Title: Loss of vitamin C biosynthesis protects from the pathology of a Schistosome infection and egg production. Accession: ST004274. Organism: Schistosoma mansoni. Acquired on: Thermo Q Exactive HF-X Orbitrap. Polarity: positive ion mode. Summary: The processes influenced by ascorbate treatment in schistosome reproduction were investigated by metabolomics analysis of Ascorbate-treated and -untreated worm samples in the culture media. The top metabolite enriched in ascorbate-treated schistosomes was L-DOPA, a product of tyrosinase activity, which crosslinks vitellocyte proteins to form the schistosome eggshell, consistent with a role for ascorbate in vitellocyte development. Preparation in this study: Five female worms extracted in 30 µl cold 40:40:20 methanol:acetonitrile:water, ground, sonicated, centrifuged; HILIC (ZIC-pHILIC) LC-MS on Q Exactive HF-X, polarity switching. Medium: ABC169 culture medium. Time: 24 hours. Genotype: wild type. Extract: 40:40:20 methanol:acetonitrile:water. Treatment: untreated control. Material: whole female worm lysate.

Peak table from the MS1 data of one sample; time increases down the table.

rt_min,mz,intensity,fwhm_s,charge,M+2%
3.58,380.329,2.1e5,10,-,-
3.58,415.351,2.0e5,8,-,-
3.58,546.397,1.7e5,21,-,-
3.58,419.274,1.2e5,15,-,-
3.60,128.953,1.4e5,11,-,-
3.60,95.085,1.2e5,24,-,-
3.60,295.102,9.6e4,22,-,-
3.62,318.299,6.4e5,18,1,-
3.62,149.023,3.7e5,22,-,-
3.62,663.451,1.9e5,13,-,-
3.62,96.044,1.3e5,7,-,-
3.62,780.550,1.2e5,18,1,-
3.62,77.842,9.4e4,8,-,-
3.64,329.149,2.1e5,7,-,-
3.64,458.347,1.3e5,16,-,-
3.64,82.052,1.2e5,29,-,-
3.64,231.144,1.1e5,8,-,-
3.68,74.096,2.8e6,8,-,-
3.68,118.063,2.5e6,7,-,-
3.68,119.152,1.6e5,16,-,-
3.69,136.021,1.9e5,24,-,-
3.69,359.072,1.4e5,9,-,-
3.71,245.190,2.1e5,13,-,-
3.71,227.211,1.4e5,14,-,-
3.71,159.112,1.2e5,14,-,-
3.71,133.105,1.1e5,5,-,-
3.73,320.261,2.6e5,21,-,-
3.73,318.278,1.0e5,7,-,-
3.73,89.071,7.6e4,7,-,-
3.75,84.081,5.3e5,31,-,-
3.77,202.190,1.8e5,8,-,-
3.77,746.602,1.0e5,9,-,-
3.79,187.126,1.4e5,28,-,-
3.79,96.921,9.4e4,15,-,-
3.81,118.122,2.1e6,15,1,-
3.81,319.258,1.8e6,13,-,-
3.81,202.185,1.2e6,11,-,-
3.81,118.079,1.2e6,6,-,-
3.81,104.107,1.1e6,5,-,-
3.81,246.186,1.1e6,14,-,-
3.81,118.094,9.6e5,7,-,-
3.81,202.128,2.7e5,13,-,-
3.81,97.076,2.7e5,8,-,-
3.81,226.179,2.5e5,50,-,-
3.81,202.164,2.0e5,8,-,-
3.81,638.306,1.7e5,8,-,-
3.81,654.329,1.7e5,32,-,-
3.81,158.153,1.6e5,14,-,-
3.81,391.283,1.2e5,24,-,-
3.81,80.338,8.2e4,11,-,-
3.83,204.186,2.6e5,5,-,-
3.83,207.017,1.8e5,29,-,-
3.83,203.177,1.7e5,9,-,-
3.83,228.231,1.5e5,9,-,-
3.83,355.068,1.3e5,31,-,-
3.85,402.356,2.9e5,13,-,-
3.85,446.119,2.3e5,11,-,-
3.85,80.049,1.7e5,8,-,-
3.85,144.065,1.6e5,18,-,-
3.85,172.152,1.2e5,34,-,-
3.85,447.115,1.1e5,9,-,-
3.87,102.055,2.3e5,14,-,-
3.87,463.145,2.0e5,30,-,-
3.87,100.075,1.8e5,29,-,-
3.87,165.113,1.8e5,7,-,-
3.87,120.966,1.4e5,11,-,-
3.87,137.045,1.1e5,21,-,-
3.89,118.076,9.4e5,6,-,-
3.89,118.095,8.7e5,11,-,-
3.89,235.201,8.3e5,14,-,-
3.89,101.071,4.2e5,8,-,-
3.89,118.038,2.9e5,9,-,-
3.89,93.044,2.2e5,8,-,-
3.90,239.174,2.8e5,11,-,-
3.90,784.578,1.2e5,10,-,-
3.94,74.096,2.5e6,7,-,-
3.94,79.990,4.8e5,13,-,-
3.94,72.081,1.2e5,11,-,-
3.96,172.094,5.3e5,6,-,-
3.96,194.119,3.2e5,8,-,-
3.96,333.333,2.3e5,3,-,-
3.96,97.039,1.6e5,7,-,-
3.96,213.122,1.4e5,10,-,-
3.96,116.107,1.3e5,20,-,-
3.96,208.169,1.2e5,6,-,-
3.96,256.299,1.1e5,8,-,-
3.96,232.190,1.1e5,6,-,-
3.96,189.123,1.1e5,8,-,-
3.96,88.021,9.2e4,6,-,-
3.96,354.284,8.3e4,7,-,-
3.98,186.185,6.5e5,9,-,-
3.98,836.612,3.1e5,3,-,-
3.98,203.138,2.7e5,10,-,-
3.98,122.081,1.7e5,21,-,-
3.98,130.050,1.7e5,9,-,-
3.98,200.164,1.7e5,9,-,-
3.98,89.071,1.2e5,9,-,-
3.98,692.819,1.2e5,13,-,-
3.98,113.071,9.6e4,5,-,-
3.98,235.232,9.0e4,7,-,-
4.00,116.070,1.6e6,25,-,-
4.00,651.793,3.6e5,10,-,-
4.00,229.154,3.6e5,16,-,-
4.02,139.050,1.7e6,16,-,-
4.02,118.093,1.3e6,9,-,-
4.02,118.077,1.1e6,8,-,-
4.02,119.084,9.5e5,9,-,-
4.02,127.123,9.1e5,6,-,-
4.02,118.092,8.9e5,7,-,-
4.02,118.096,8.6e5,10,-,-
4.02,117.034,3.1e5,8,-,-
4.02,119.152,2.8e5,8,-,-
4.02,113.107,1.9e5,14,-,-
4.02,111.091,1.8e5,25,-,-
4.02,133.105,1.8e5,9,-,-
4.02,115.086,1.6e5,37,-,-
4.02,181.094,1.5e5,7,-,-
4.02,241.154,1.3e5,18,-,-
4.02,287.207,1.2e5,10,-,-
4.02,145.133,1.1e5,11,-,-
4.02,96.044,1.0e5,15,-,-
4.02,185.128,8.4e4,10,-,-
4.02,94.929,6.5e4,8,-,-
4.04,176.139,1.6e6,11,-,-
4.04,231.144,4.2e5,10,-,-
4.04,323.195,3.6e5,7,-,-
4.04,112.087,2.4e5,6,-,-
4.04,114.055,1.1e5,7,-,-
4.06,104.107,1.4e6,7,-,-
4.06,251.196,1.2e6,9,-,-
4.06,138.091,5.9e5,9,-,-
4.06,228.267,1.9e5,6,-,-
4.06,140.037,1.3e5,8,-,-
4.08,121.039,2.1e6,10,-,-
4.08,136.061,1.8e6,23,-,-
4.08,126.055,3.1e5,17,-,-
4.08,377.144,3.0e5,14,-,-
4.10,295.102,1.3e5,5,-,-
4.10,82.052,1.1e5,8,-,-
4.15,313.142,2.0e5,13,-,-
4.15,430.087,1.1e5,10,-,-
4.15,160.901,1.1e5,20,-,-
4.15,97.039,1.0e5,9,-,-
4.17,300.472,1.9e5,14,-,-
4.17,77.876,1.8e5,8,-,-
4.17,77.808,1.4e5,23,-,-
4.17,77.842,1.3e5,17,-,-
4.19,120.065,2.1e5,38,-,-
4.21,118.063,2.1e6,6,-,-
4.21,835.599,1.2e5,9,-,-
4.21,464.141,1.1e5,8,-,-
4.23,251.196,2.0e6,8,-,-
4.23,104.107,1.3e6,5,-,-
4.23,127.123,4.0e5,26,-,-
4.25,120.093,5.3e5,9,-,-
4.27,125.071,3.0e5,6,-,-
4.31,139.050,1.7e6,17,-,-
4.31,225.385,5.7e5,6,-,-
4.31,95.060,5.6e5,40,-,-
4.31,144.927,3.1e5,17,-,-
4.31,429.087,2.6e5,16,-,-
4.31,199.107,2.0e5,10,-,-
4.31,80.049,2.0e5,6,-,-
4.31,194.117,1.2e5,9,-,-
4.33,231.144,1.7e6,10,-,-
4.33,229.154,4.4e5,13,-,-
4.33,128.953,2.8e5,11,-,-
4.33,232.153,2.1e5,8,-,-
4.33,663.450,1.5e5,17,-,-
4.34,136.048,4.9e5,11,-,-
4.34,233.149,3.7e5,14,-,-
4.34,838.627,2.2e5,6,-,-
4.34,214.090,1.5e5,14,-,-
4.36,118.079,1.8e6,8,-,-
4.36,102.091,3.8e5,14,-,-
4.36,128.070,3.7e5,37,-,-
4.36,834.597,3.5e5,23,-,-
4.36,152.021,1.8e5,9,-,-
4.36,446.118,1.5e5,19,-,-
4.36,812.604,1.4e5,19,-,-
4.38,120.093,5.1e5,9,-,-
4.38,728.907,2.3e5,17,-,-
4.38,138.054,1.5e5,9,-,-
4.40,782.567,1.9e6,14,-,-
4.40,808.582,8.0e5,11,-,-
4.40,637.303,6.7e5,5,-,-
4.40,758.566,3.8e5,7,-,-
4.40,203.138,2.9e5,8,-,-
4.40,209.103,2.3e5,11,-,-
4.42,119.083,1.6e6,18,-,-
4.42,157.045,7.3e5,11,-,-
4.42,114.091,6.4e5,19,-,-
4.42,146.081,2.2e5,15,-,-
4.44,115.086,1.1e6,10,-,-
4.44,74.060,8.6e5,14,-,-
4.44,104.070,7.9e5,26,-,-
4.44,84.064,2.9e5,29,-,-
4.44,77.876,2.2e5,25,-,-
4.44,787.602,2.2e5,9,-,-
4.44,230.139,2.1e5,27,-,-
4.44,546.398,1.5e5,8,-,-
4.46,806.566,5.0e5,25,-,-
4.46,121.039,3.3e5,7,-,-
4.46,313.142,2.0e5,13,-,-
4.46,223.063,1.7e5,26,-,-
4.48,122.081,2.7e5,15,-,-
4.48,689.401,2.4e5,8,-,-
4.48,199.180,1.8e5,15,-,-
4.50,728.406,3.0e5,13,-,-
4.50,162.076,2.3e5,18,-,-
4.50,144.982,2.1e5,26,-,-
4.50,663.449,1.7e5,11,-,-
4.52,810.597,1.6e6,16,-,-
4.52,316.210,9.1e5,10,-,-
4.52,760.582,8.2e5,22,-,-
4.52,783.570,8.2e5,5,-,-
4.52,104.107,7.1e5,15,-,-
4.52,430.242,4.6e5,16,-,-
4.52,332.330,4.6e5,14,-,-
4.52,786.597,4.4e5,17,-,-
4.52,809.585,3.5e5,17,-,-
4.52,838.628,2.3e5,8,-,-
4.52,402.178,2.3e5,16,-,-
4.52,75.100,2.1e5,9,-,-
4.52,195.087,1.9e5,41,-,-
4.54,84.044,4.0e5,15,-,-
4.54,788.613,2.8e5,23,-,-
4.54,172.152,1.4e5,7,-,-
4.54,111.055,1.4e5,11,-,-
4.55,114.091,6.3e5,18,-,-
4.55,247.166,4.0e5,26,-,-
4.57,118.076,1.3e6,27,-,-
4.57,462.145,5.2e5,59,-,-
4.59,215.138,3.8e5,11,-,-
4.59,446.119,1.8e5,18,-,-
4.61,234.076,5.2e5,45,-,-
4.61,250.050,4.4e5,17,-,-
4.61,784.577,2.0e5,11,-,-
4.63,159.027,7.1e5,10,-,-
4.63,124.039,6.1e5,19,-,-
4.63,463.145,3.1e5,23,-,-
4.65,132.987,6.0e5,16,-,-
4.65,144.927,3.3e5,10,-,-
4.65,70.065,2.4e5,13,-,-
4.65,625.870,1.9e5,10,-,-
4.67,117.034,4.3e5,29,-,-
4.67,112.086,3.8e5,30,-,-
4.69,219.133,1.0e6,13,-,-
4.69,148.961,4.6e5,13,-,-
4.71,177.142,3.5e5,42,-,-
4.73,140.065,3.9e5,10,-,-
4.73,429.087,2.9e5,7,-,-
4.73,80.338,1.5e5,11,-,-
4.74,277.061,3.9e5,19,-,-
4.76,120.065,3.0e5,24,-,-
4.76,259.152,2.3e5,9,-,-
4.78,204.994,9.4e5,16,-,-
4.78,783.569,6.9e5,6,-,-
4.78,103.054,6.7e5,6,-,-
4.78,260.160,6.0e5,7,-,-
4.78,275.118,5.4e5,14,-,-
4.78,836.614,4.7e5,3,-,-
4.78,218.138,3.6e5,13,-,-
4.78,806.567,3.0e5,7,-,-
4.80,119.113,4.5e5,19,-,-
4.82,119.083,2.1e6,6,-,-
4.82,118.112,1.3e6,9,-,-
4.82,118.070,9.6e5,11,-,-
4.82,206.077,2.5e5,13,-,-
4.82,111.091,2.5e5,8,-,-
4.84,287.206,5.7e5,14,-,-
4.84,206.991,5.4e5,18,-,-
4.84,149.023,3.1e5,38,-,-
4.84,156.078,2.1e5,10,-,-
4.86,241.154,1.5e6,13,-,-
4.86,170.128,7.1e5,31,-,-
4.86,104.992,5.7e5,21,-,-
4.86,283.069,2.8e5,9,-,-
4.88,123.055,1.4e6,44,-,-
4.88,371.100,6.1e5,6,-,-
4.88,112.087,3.0e5,13,-,-
4.88,102.091,2.9e5,30,-,-
4.90,261.087,1.1e6,8,-,-
4.90,114.091,4.9e5,7,-,-
4.90,208.990,4.7e5,21,-,-
4.92,90.055,8.6e5,51,-,-
4.92,210.049,6.1e5,13,-,-
4.92,107.049,5.7e5,19,-,-
4.92,237.169,3.8e5,13,-,-
4.92,811.599,3.2e5,6,-,-
4.92,77.808,2.8e5,29,-,-
4.93,166.088,1.4e6,6,-,-
4.93,140.071,1.1e6,13,-,-
4.93,189.123,9.1e5,9,-,-
4.93,118.440,3.9e5,17,-,-
4.93,86.059,2.9e5,6,-,-
4.95,79.990,8.5e5,7,-,-
4.95,105.042,7.4e5,9,-,-
5.01,118.097,2.2e6,11,-,-
5.01,140.037,5.0e5,34,-,-
5.03,91.054,1.0e6,7,-,-
5.03,131.117,9.5e5,6,-,-
5.03,144.080,8.9e5,7,-,-
5.03,225.387,6.7e5,10,-,-
5.03,277.060,3.0e5,6,-,-
5.05,166.090,1.4e6,10,-,-
5.05,166.126,6.4e5,11,-,-
5.05,237.086,5.5e5,10,-,-
5.07,102.055,5.8e5,6,-,-
5.07,149.059,3.7e5,15,-,-
5.11,77.865,4.1e5,29,-,-
5.12,220.117,2.0e6,10,-,-
5.12,157.045,1.7e6,27,-,-
5.12,235.232,9.1e5,8,-,-
5.12,173.128,5.4e5,14,-,-
5.14,222.054,3.6e5,17,-,-
5.16,77.877,4.1e5,19,-,-
5.18,118.058,4.0e5,16,-,-
5.20,305.123,7.0e5,14,-,-
5.24,181.028,2.3e6,11,-,-
5.24,158.040,1.9e6,15,-,-
5.24,216.053,6.2e5,15,-,-
5.24,89.510,3.4e5,15,-,-
5.26,77.821,4.0e5,17,-,-
5.30,491.303,2.0e6,8,-,-
5.30,374.224,7.2e5,11,-,-
5.30,195.599,5.5e5,15,-,-
5.30,469.321,4.6e5,15,-,-
5.39,165.050,2.0e6,14,-,-
5.39,87.100,1.9e6,15,-,-
5.39,225.385,1.7e6,16,-,-
5.39,102.055,1.3e6,16,-,-
5.39,123.055,1.3e6,11,-,-
5.39,300.469,8.3e5,11,-,-
5.39,80.049,5.8e5,14,-,-
5.39,77.810,5.5e5,11,-,-
5.41,132.074,1.4e6,26,-,-
5.41,204.994,1.1e6,9,-,-
5.41,137.045,5.0e5,12,-,-
5.43,117.034,2.5e6,9,-,-
5.43,117.734,1.5e6,10,-,-
5.43,118.440,1.2e6,8,-,-
5.43,132.130,9.4e5,25,-,-
5.43,77.879,6.6e5,8,-,-
5.43,77.822,5.4e5,12,-,-
5.43,77.867,5.3e5,10,-,-
5.47,236.162,1.2e6,9,-,-
5.47,237.170,1.1e6,7,-,-
5.47,84.081,5.9e5,15,-,-
5.48,379.057,5.1e5,7,-,-
5.54,283.069,1.0e6,9,-,-
5.54,90.055,9.3e5,20,-,-
5.54,299.043,6.8e5,7,-,-
5.54,216.995,6.3e5,11,-,-
5.54,132.105,5.7e5,6,-,-
5.54,114.066,4.0e5,9,-,-
5.56,309.126,1.7e6,9,-,-
5.56,138.054,9.6e5,9,-,-
5.56,539.116,9.6e5,6,-,-
5.56,541.113,7.2e5,10,-,-
5.56,445.119,6.6e5,14,-,-
5.56,521.167,4.0e5,9,-,-
5.56,171.112,2.9e5,10,-,-
5.58,543.112,3.7e5,9,-,-
5.60,152.054,7.8e5,16,-,-
5.60,136.061,5.7e5,9,-,-
5.60,87.026,3.5e5,7,-,-
5.60,402.178,2.8e5,8,-,-
5.60,214.090,2.7e5,9,-,-
5.62,388.155,2.6e6,8,-,-
5.62,181.028,2.2e6,8,-,-
5.62,370.199,1.9e6,9,-,-
5.62,104.053,1.8e6,8,-,-
5.62,151.061,1.3e6,6,-,-
5.62,354.119,1.1e6,8,-,-
5.62,499.172,5.7e5,9,-,-
5.62,371.100,5.5e5,6,-,-
5.62,265.101,5.3e5,7,-,-
5.62,208.990,4.6e5,8,-,-
5.62,99.055,3.7e5,10,-,-
5.62,99.092,3.2e5,12,-,-
5.62,86.060,2.7e5,7,-,-
5.63,242.113,5.8e5,6,-,-
5.63,84.044,4.9e5,12,-,-
5.63,206.077,4.1e5,8,-,-
5.63,149.023,3.9e5,7,-,-
5.63,160.042,3.4e5,9,-,-
5.67,239.125,1.8e6,8,-,-
5.69,239.092,1.8e6,14,-,-
5.69,238.135,1.5e6,15,-,-
5.69,240.082,1.4e6,12,-,-
5.69,152.037,1.1e6,7,-,-
5.69,239.244,5.6e5,12,-,-
5.71,515.159,2.6e6,10,1,-
5.71,221.094,2.2e6,8,-,-
5.71,302.113,1.3e6,7,-,-
5.71,239.136,1.2e6,16,-,-
5.71,225.386,1.1e6,6,-,-
5.71,503.199,8.0e5,10,-,-
5.71,119.299,8.0e5,12,-,-
